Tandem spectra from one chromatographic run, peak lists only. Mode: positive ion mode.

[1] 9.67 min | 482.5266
133.0821 7
140.1467 3
147.1162 3
159.0879 3
202.0730 3
226.2497 3
232.1298 4
243.2428 3
283.3180 3
284.0723 3
303.1410 3
307.2998 3
310.3463 4
331.1610 3
347.1561 3
364.3181 3
401.3064 3
411.3700 5
415.2693 3
438.4267 3
441.3129 5
446.7593 4
464.5116 8
479.2300 3
480.3276 3
480.5488 38
480.6515 4
482.5275 100

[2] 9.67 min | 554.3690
102.0639 4
105.1003 4
177.1091 5
188.0975 4
254.2796 4
259.8962 4
260.3071 4
314.2434 4
325.1973 4
347.8647 4
373.2274 4
403.3505 4
417.2382 5
439.8949 4
490.3963 4
501.0628 5
521.8757 4
543.3798 10
543.8761 10
544.3821 11
544.8810 4
548.7859 4
551.3535 21
551.6256 9
551.8229 7
551.8857 11
552.3577 13
554.3706 100

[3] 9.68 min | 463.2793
226.9520 55
242.2804 82
259.9380 39
283.8576 41
301.0550 46
308.2041 55
324.6807 41
337.1643 41
357.1357 43
364.8045 44
369.2468 52
390.3890 38
393.2031 46
394.2072 37
418.7567 65
419.2374 46
428.2428 52
454.2705 45
461.2671 38
461.2971 52
461.4832 69
463.2848 100

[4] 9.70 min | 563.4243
146.0947 7
167.1869 9
207.1409 7
226.9482 13
242.1114 9
285.2413 8
293.2083 8
294.9944 8
308.7079 7
311.2171 8
312.2220 8
324.3000 7
356.9219 8
362.9283 24
409.3130 7
411.2885 8
412.2174 8
428.2599 9
430.9141 15
448.3052 7
450.8669 8
460.7678 10
473.7261 8
484.5568 7
491.3230 7
561.3243 11
561.4969 9
563.4252 100

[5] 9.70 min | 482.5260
103.0517 5
136.0863 6
216.2509 5
227.2581 4
228.2543 5
232.0842 4
242.2773 4
254.2840 5
255.2816 5
262.0767 4
271.0813 4
282.2808 4
286.3214 4
287.1471 5
307.3149 4
349.1285 5
370.3311 5
371.1659 4
411.3725 4
417.9309 4
441.2959 4
463.9820 4
464.5144 9
480.2933 5
480.3345 4
480.4951 5
480.5525 21
482.5244 100

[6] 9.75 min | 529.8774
121.0027 14
144.0758 14
166.0871 12
188.1031 14
210.1220 14
221.1338 13
226.9538 22
254.1447 12
264.1136 13
280.1878 13
288.9135 12
359.2907 12
380.2704 13
381.2724 13
395.2270 37
396.2352 11
424.8149 12
489.2822 12
515.3447 11
521.3596 20
521.8648 48
522.3631 40
522.8770 13
526.2894 17
527.3779 19
527.4226 15
528.3052 12
529.8743 100

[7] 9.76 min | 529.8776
111.1180 18
158.9702 27
163.1124 19
177.1122 26
210.1089 16
213.0783 16
254.1405 15
276.1509 22
283.1812 15
314.2264 18
320.1867 15
343.1668 17
377.2146 30
380.2867 17
395.2214 50
395.7173 17
422.2430 16
521.2995 15
521.3709 100
521.8654 23
522.3674 34
522.8627 18
526.0911 17
526.8081 17
527.3104 16
527.3939 84
527.4700 15
529.8819 68

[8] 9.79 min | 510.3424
112.1211 3
133.0824 3
164.1003 3
216.2306 2
221.1430 2
226.9455 6
239.9271 3
270.3175 4
276.1517 2
373.2109 4
373.7129 2
373.8976 2
374.2133 2
377.2133 2
420.7436 2
449.7883 3
453.2541 3
499.3494 6
500.3610 4
501.3581 2
507.3236 8
507.4839 5
507.8713 4
508.3380 7
508.4031 4
508.4715 3
508.5818 50
510.3441 100

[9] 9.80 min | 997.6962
133.0779 8
155.9682 8
221.2318 8
226.9429 7
235.0868 9
362.9223 9
388.2222 7
389.8553 8
427.8732 7
429.3379 9
437.2408 8
466.5353 15
473.0943 8
476.4988 7
537.4325 8
617.1866 8
627.3649 8
634.8951 8
694.3507 11
760.4191 7
820.2975 7
858.5099 9
914.2341 8
952.9835 8
970.5195 8
994.6578 7
994.7495 17
997.7017 100

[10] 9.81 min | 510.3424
122.0691 1
166.0871 1
188.1008 2
210.1173 4
232.1235 2
253.2841 1
270.3127 1
276.1575 2
301.2278 1
336.2526 1
373.2109 2
373.7199 2
385.4460 1
490.4318 1
499.3470 7
499.8517 6
500.3503 2
504.8706 1
507.3249 3
507.3752 2
507.5261 2
507.8058 2
507.8674 5
508.3263 4
508.3660 4
508.4753 2
508.5807 38
510.3434 100

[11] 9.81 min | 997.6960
177.1065 5
270.9729 6
341.3326 5
362.9367 6
417.8410 6
430.9074 6
466.2154 6
468.5371 6
523.6055 5
524.8904 5
534.2478 6
558.1887 5
585.3431 6
601.2052 6
652.4969 7
720.3074 5
795.6018 6
848.3387 5
850.9901 6
866.5516 5
946.0513 8
955.0288 8
993.6454 7
994.5805 6
994.7350 6
994.7887 8
995.5258 5
997.6999 100

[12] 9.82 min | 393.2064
158.9650 7
223.1866 9
329.2460 8
390.3263 8
391.2155 11
391.2470 7
393.2075 100

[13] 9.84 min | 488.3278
90.9735 5
111.1241 6
125.0915 7
133.0592 8
155.0941 7
244.0258 7
254.1369 17
319.1315 5
350.3529 5
351.2476 6
351.6991 5
352.1992 6
357.1924 5
362.7245 5
375.1951 5
380.2742 5
413.2765 5
419.1317 6
448.1911 5
476.3719 6
477.3499 8
477.8464 5
478.3527 5
485.2856 6
485.7900 5
485.9331 5
486.2750 5
488.3308 100

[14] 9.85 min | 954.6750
159.1106 8
209.0328 8
226.9505 14
312.8199 10
327.0234 9
336.9160 8
419.2866 10
465.2386 8
494.5573 9
496.5866 8
508.5939 8
522.5936 11
525.2280 8
568.1454 8
569.2371 9
584.3324 8
605.8893 14
609.2699 9
628.5508 8
660.1967 8
744.6549 8
855.4727 8
889.6951 8
941.5449 8
950.1943 8
950.5993 8
951.9376 8
954.6724 100

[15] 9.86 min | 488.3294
133.0937 1
144.0814 2
166.0916 2
177.1066 3
210.1104 2
231.1238 2
232.1218 3
273.8968 2
276.1559 1
292.2317 2
342.1864 1
351.1978 5
353.2012 2
370.2000 1
380.2785 1
419.1929 1
429.3394 1
437.2443 2
477.3399 3
477.8448 2
478.3468 2
481.2479 1
482.2590 2
485.2928 2
485.7872 3
485.8479 2
486.3590 2
488.3303 100

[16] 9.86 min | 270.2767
135.1174 4
196.1975 5
204.9865 3
227.0269 4
252.2747 3
270.2775 100

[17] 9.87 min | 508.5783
151.1217 7
184.8524 7
184.8903 6
202.9966 6
210.1220 5
254.1560 8
254.2925 5
261.1332 7
265.7983 6
272.1866 6
284.2906 6
306.8954 6
322.2432 6
324.7419 5
362.9330 6
381.1869 6
382.1901 5
385.8956 5
421.2044 5
430.3215 5
436.2751 5
437.2377 9
467.3317 6
470.3269 5
503.8158 11
505.4643 8
506.3028 11
508.5778 100

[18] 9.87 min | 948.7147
158.9627 36
177.1039 33
226.9446 93
255.2265 39
265.9606 35
323.0977 33
362.9307 47
371.1580 35
417.2920 44
423.8801 39
430.9066 42
465.2000 38
480.5461 38
485.1963 39
514.2969 38
540.8931 70
600.2639 36
613.3397 38
644.5091 35
659.0466 35
728.7886 34
741.8605 38
747.4819 39
803.4190 38
834.5863 38
883.5908 34
946.7373 35
948.7170 100

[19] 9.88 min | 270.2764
95.0853 4
123.1115 4
133.9815 3
173.9659 3
196.1055 4
208.9810 3
225.2241 2
226.2269 3
241.1398 4
242.8303 3
252.2690 3
257.2017 3
270.2769 100

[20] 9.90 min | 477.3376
120.0805 51
133.9792 41
163.1071 59
182.0891 46
256.3023 55
303.2486 60
313.2213 47
319.1600 44
327.6644 44
351.2010 48
354.1969 54
363.2516 74
364.1550 67
457.4240 44
461.2973 64
474.3386 40
475.2955 56
475.4799 100
477.3328 57

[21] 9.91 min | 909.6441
158.9631 3
176.0988 3
181.0619 3
226.9520 9
228.9563 3
285.0630 3
294.9668 3
313.1509 4
338.8442 3
353.2162 3
362.9206 4
376.2986 3
430.9183 6
478.3811 3
493.8937 3
498.8960 3
500.3818 3
523.6009 3
524.8359 3
634.8947 5
770.8472 3
817.2834 4
838.8316 4
905.0601 4
905.6920 4
906.6920 3
907.5795 3
909.6471 100

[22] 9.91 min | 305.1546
129.9892 8
149.0176 11
153.0116 6
202.0930 9
276.1313 7
288.2306 5
293.9763 8
303.1073 6
305.1568 100

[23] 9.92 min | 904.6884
91.0571 27
115.0738 20
125.1293 18
158.9650 18
191.1811 18
198.0895 17
226.9487 85
244.2591 19
292.9603 17
298.0720 17
362.9228 51
365.1303 16
431.9071 16
438.1771 17
466.5404 18
522.6039 33
566.8920 28
672.6773 20
770.8374 18
770.8984 20
794.8668 16
799.5536 16
836.5151 18
838.4433 19
900.6226 20
900.6763 21
902.1046 18
904.6875 100

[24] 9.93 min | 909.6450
169.0968 3
226.9508 6
228.9557 4
292.9504 2
298.0105 2
316.1876 2
348.2627 2
355.9263 2
362.9206 3
441.4082 2
472.9079 2
486.2979 2
493.2133 2
494.5675 2
522.6018 5
604.5096 2
634.8827 3
639.1246 2
702.8646 4
770.8494 6
788.8356 2
809.4622 2
871.5402 3
904.7062 3
905.7101 2
906.5987 3
907.6514 3
909.6478 100

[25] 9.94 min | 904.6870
117.0940 17
133.0846 17
134.0807 20
226.9494 61
242.9267 24
263.1928 18
294.9364 17
309.1734 18
320.8552 20
338.2659 27
362.9221 21
388.8772 18
399.2644 22
496.2015 21
509.5825 18
523.6516 17
575.2752 19
588.2561 17
617.4039 19
625.2078 18
634.8684 30
662.4855 19
681.1707 22
699.7945 20
699.8682 21
738.7583 23
864.7141 22
904.6903 100

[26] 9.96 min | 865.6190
107.0851 3
122.0958 3
125.0784 3
138.0533 3
220.9272 3
226.9475 8
256.9566 3
276.0394 3
291.8752 3
313.3736 3
320.8628 2
334.2043 3
362.9416 3
388.8528 4
429.2250 3
450.9015 3
460.8413 3
553.2917 3
702.5876 3
703.5543 3
717.7637 3
794.7902 3
829.5934 3
860.7048 3
861.5148 3
861.6705 6
862.5396 3
865.6209 100

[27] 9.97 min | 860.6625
117.0877 17
139.1100 19
155.1838 23
177.1070 19
191.1871 28
217.0746 17
226.9502 21
238.9110 23
263.8750 19
327.0135 18
388.8463 18
399.2570 22
420.8011 20
434.8929 23
466.5278 20
521.2275 20
524.6093 19
582.8446 17
592.5320 17
608.4120 21
609.8902 19
638.4815 17
727.4766 23
792.5338 23
793.5394 22
795.9465 19
802.7668 18
860.6745 100

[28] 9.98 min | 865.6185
133.0894 2
158.9678 1
179.1737 2
197.1358 2
200.9434 2
226.9516 3
263.1188 2
288.9310 2
341.0651 2
388.8449 2
460.1107 2
469.1804 1
515.1876 1
516.3945 2
522.7689 2
524.8643 2
566.9224 2
594.8364 1
636.4159 2
702.5464 2
733.0842 1
751.4776 2
861.5670 2
861.6827 5
862.6747 3
863.4960 2
863.6636 1
865.6224 100

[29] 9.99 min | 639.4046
100.0513 8
129.1037 10
141.0486 8
158.9578 11
226.9494 9
249.1333 9
251.1448 9
293.2130 12
352.3309 8
365.1364 9
391.7953 10
414.3544 10
430.9048 16
439.8711 8
497.4175 12
501.1667 10
503.7231 13
504.3174 10
538.5084 8
548.5964 9
558.5757 10
570.3015 9
575.3617 8
576.8952 9
605.1857 9
636.4656 13
637.5147 9
639.4066 100

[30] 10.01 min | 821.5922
149.1269 5
195.0867 5
197.1130 5
226.9540 11
243.9388 4
300.1545 4
310.2588 5
360.0230 4
418.8588 5
433.3200 4
437.2816 4
452.3427 5
467.2370 4
498.9091 5
502.8870 5
511.3221 5
521.4033 4
558.4427 5
601.1077 5
696.3882 4
724.3730 5
760.9777 4
805.6884 4
817.5620 4
817.6189 6
818.4614 4
818.5981 5
821.5964 100

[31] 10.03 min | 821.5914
103.9608 1
117.0895 1
133.0845 1
158.9600 2
282.2906 2
330.1587 2
362.9103 2
398.2742 1
457.3133 2
484.1227 2
537.7223 2
541.2774 1
548.3621 2
579.2580 1
580.7391 2
668.3788 1
704.6249 2
755.8856 2
758.6570 2
759.6551 2
760.4288 2
817.5162 2
817.6323 2
818.6401 3
819.0197 2
819.4695 1
819.5544 2
821.5945 100

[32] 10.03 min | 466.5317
121.0662 5
142.9481 6
147.1163 4
158.9650 4
219.2111 4
226.9489 8
228.1649 4
237.1876 6
239.0950 4
242.2802 6
265.9585 3
279.8214 4
329.1758 6
343.1111 6
359.2191 5
370.2919 6
401.1712 4
418.4393 4
433.4278 4
463.2893 4
463.7950 5
464.2260 6
464.3008 9
464.4762 4
464.7622 6
466.5326 100

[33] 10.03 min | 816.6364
120.9830 16
133.0822 12
135.0040 13
158.9655 11
194.9978 12
226.9474 27
248.8658 13
322.9188 11
354.9015 11
402.2802 11
442.2946 11
455.3023 12
466.5188 11
492.3335 13
566.3347 11
638.5402 11
646.9114 11
677.4711 12
726.5604 11
744.6061 12
811.4536 13
812.5276 17
813.5010 18
813.6041 14
814.5631 15
814.6339 17
814.9974 12
816.6353 100

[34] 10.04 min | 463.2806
221.2166 19
226.9523 28
237.8410 14
242.2875 18
256.9751 18
270.3181 15
272.9390 13
285.1537 13
307.8969 13
326.8797 15
332.2850 13
365.3981 13
366.3346 16
378.3670 13
393.2101 13
412.2939 16
423.0732 17
447.2435 15
460.2841 12
461.3655 12
461.4788 61
463.2844 100

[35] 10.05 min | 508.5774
64.0853 3
124.0476 2
133.1008 3
187.0701 3
197.0574 2
200.1262 2
226.9482 4
270.3232 3
306.0038 2
308.9424 2
336.3176 2
337.1577 3
369.1710 2
374.8833 3
380.3484 3
380.4688 2
398.2986 3
416.3498 3
417.2437 2
421.3029 2
434.2824 3
437.2281 3
453.4700 3
455.4643 2
505.3276 4
506.3067 2
506.5698 2
508.5800 100

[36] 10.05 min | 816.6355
125.1317 21
161.0877 22
226.9540 25
265.9512 20
285.8199 24
295.1791 22
314.0642 20
362.9183 22
373.9475 25
385.2356 24
386.2245 33
430.8962 20
434.9920 20
456.3312 20
474.3634 22
639.5474 24
677.9279 20
691.6154 21
746.8736 20
747.5536 23
750.5333 21
779.9779 27
785.7919 23
798.6262 24
801.6101 21
807.2100 23
814.5595 29
816.6359 100

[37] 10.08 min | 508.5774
105.0669 2
134.0552 2
161.1305 2
169.0992 3
225.9965 2
226.9639 2
248.1378 2
270.3279 2
271.3171 2
277.1509 3
306.8982 3
327.2178 2
371.1580 2
374.8906 3
396.2273 2
433.7469 3
437.8729 2
438.2415 3
440.1457 3
444.8685 2
447.9131 2
453.3423 2
482.3901 3
501.8368 2
505.5060 2
505.5507 2
505.8296 3
508.5786 100

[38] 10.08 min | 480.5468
158.9625 5
172.1122 7
184.0793 6
207.8604 5
221.1308 6
226.2525 8
228.2612 4
243.2833 4
254.2819 13
257.3007 5
286.3110 4
293.1715 5
304.2303 5
403.4227 5
415.2899 6
439.4612 5
441.2948 6
460.3531 4
461.2205 5
461.8875 6
463.3130 5
464.5109 7
477.2238 5
477.2977 6
477.7936 5
478.4862 5
478.7599 6
480.5479 100

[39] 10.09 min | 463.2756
144.9804 15
167.0350 16
226.9467 43
242.2888 17
253.0657 15
254.2766 17
256.9656 20
283.3081 20
285.3050 15
317.8209 15
326.2680 17
378.3554 19
389.1869 18
389.7053 15
411.3326 16
423.0281 22
428.2719 18
448.3892 14
460.2336 19
460.4215 19
461.1433 16
461.2228 14
461.2657 21
461.3451 13
461.4790 100

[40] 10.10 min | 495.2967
105.0349 1
154.1238 1
158.9597 1
158.9798 1
210.1187 1
226.1397 1
226.9480 7
243.2836 1
290.9227 1
292.9555 1
294.9372 2
324.2609 1
327.6711 1
356.1431 1
362.9200 2
371.3261 1
390.8410 1
417.2384 1
439.0600 1
453.7909 1
463.2566 1
488.3660 1
492.5443 2
493.3224 1
493.3632 1
493.4548 2
493.5396 2
495.2974 100

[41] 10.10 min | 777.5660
105.0696 2
109.1002 2
134.0873 2
226.9483 5
239.0607 2
256.2022 2
261.1553 2
277.1306 3
282.2734 2
291.1977 2
294.8809 2
302.2231 2
311.1319 2
320.8899 2
362.9318 2
366.9019 2
497.3135 2
525.2819 2
566.5185 2
608.9890 3
711.3920 2
773.4966 4
773.6200 3
773.7051 4
773.8525 3
774.4221 5
775.4685 2
777.5656 100

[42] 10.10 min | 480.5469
95.0192 5
145.0617 4
158.9798 5
159.1028 6
187.0403 5
191.1037 6
214.1074 4
226.2485 7
226.9489 5
227.1945 6
242.2770 6
254.2834 9
256.2924 5
289.1804 5
308.1444 5
316.9694 5
390.2392 4
409.3845 5
411.3811 5
413.2657 26
414.2702 4
447.2428 7
462.2461 6
466.2645 5
477.4578 7
477.9712 6
478.3690 5
480.5471 100

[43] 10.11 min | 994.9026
158.9622 3
181.1205 3
226.9491 6
229.1035 3
257.2236 3
319.0421 3
359.2222 3
363.9266 3
401.9323 3
410.9404 3
448.8142 4
451.2547 3
476.2843 3
518.3076 3
518.3665 4
520.5893 3
522.3619 3
522.5941 100
523.2615 3
523.5963 39
524.6005 11
525.3868 5
564.8143 3
570.4288 3
608.3979 4
736.5182 3
923.3288 3
956.3381 3

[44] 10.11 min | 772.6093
158.9630 52
172.0101 38
200.9539 26
226.9486 77
268.9580 23
301.1411 25
341.3322 28
385.2285 24
397.2574 24
413.2654 38
414.7986 27
430.9118 54
461.0487 27
498.9014 71
510.8804 23
517.3428 26
521.1435 30
549.3358 33
566.8836 93
632.8085 24
634.4367 26
634.8652 24
699.8030 26
768.5864 30
769.6100 39
769.6763 24
770.5340 46
772.6122 100

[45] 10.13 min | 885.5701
145.0976 10
225.0605 10
226.9508 20
247.2039 8
270.9742 17
347.1594 9
362.2161 9
362.9499 15
406.9596 10
413.2595 44
413.8464 10
414.2610 12
467.0641 8
476.2221 8
494.2953 10
494.5655 79
495.2955 100
495.5656 21
496.2917 28
496.5873 14
509.2800 10
628.0657 11
660.7939 10
680.9089 8
881.5432 10
882.6028 8
883.5177 9
885.5753 16

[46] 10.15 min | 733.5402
189.0816 4
226.9466 11
228.9564 4
254.8631 5
308.2967 5
361.3234 3
362.9311 5
370.2843 4
392.9024 4
393.2968 5
399.1964 4
430.9236 3
444.9987 4
470.0033 4
558.4523 4
601.1859 4
614.4197 4
661.9470 4
684.9725 4
699.4989 4
729.4617 6
729.6125 4
730.5922 6
730.8157 4
731.0041 4
731.4438 4
731.9568 3
733.5433 100

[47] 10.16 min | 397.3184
105.0687 11
108.0820 7
109.0941 6
128.0720 9
139.1073 9
158.9650 7
180.1712 7
223.1781 15
224.1928 7
225.1863 9
231.0754 6
273.0575 9
293.2056 8
293.2613 9
294.2528 9
327.2417 20
328.2518 5
329.2476 7
338.2692 6
338.3361 7
395.1425 10
395.2339 8
397.3194 100

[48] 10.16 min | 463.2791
158.9707 22
226.9467 46
242.2848 23
255.1534 18
260.9178 20
269.9910 23
270.3181 19
307.1431 18
324.9392 17
379.3007 16
390.3972 16
393.1934 18
395.2075 26
416.1991 19
425.2828 14
460.3000 23
460.8786 18
461.2890 14
461.3315 17
461.4798 36
461.7379 23
463.2859 100

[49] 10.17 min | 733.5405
159.0609 7
191.0827 7
226.9471 14
290.2875 7
291.2604 9
308.2963 6
309.3001 6
322.8627 6
336.2636 7
349.2188 6
362.9277 7
429.2090 6
447.9020 6
498.9420 7
513.2656 6
523.6027 6
527.8926 6
621.9835 7
657.5067 6
665.4386 6
675.3977 6
690.8792 7
700.6268 6
719.6743 6
731.4046 6
731.4714 10
731.5526 11
733.5414 100

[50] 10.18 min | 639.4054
109.0716 9
202.0880 9
226.9438 8
226.9678 10
233.9899 9
252.8829 7
258.1483 8
293.1998 8
301.1426 17
314.2730 7
328.1810 9
331.1443 8
338.3509 9
372.0226 9
432.1871 7
434.2129 10
503.8757 9
524.3362 10
525.2938 8
558.2849 8
569.3115 12
621.4525 8
634.9164 8
635.7442 8
637.2980 8
637.4516 11
637.5638 9
639.4053 100

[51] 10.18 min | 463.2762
116.9629 33
143.0177 35
158.9620 61
199.0915 47
242.2808 39
242.9273 41
243.1166 45
248.9389 36
251.1325 43
272.0825 49
292.9749 44
293.1759 36
321.1840 36
357.1147 49
373.3905 33
376.2922 58
377.8149 50
393.2078 45
398.9035 41
398.9870 45
403.3322 35
419.2677 39
452.7805 35
460.3259 49
460.7819 58
461.2827 34
461.3760 50
461.4776 100

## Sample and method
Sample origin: Cyanobacteria
Acquired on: maXis
Preparation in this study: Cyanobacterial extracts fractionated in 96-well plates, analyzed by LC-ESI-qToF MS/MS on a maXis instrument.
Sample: method: LC-ESI-qToF MS/MS, maXis
Study: Cyanobacteria
MassIVE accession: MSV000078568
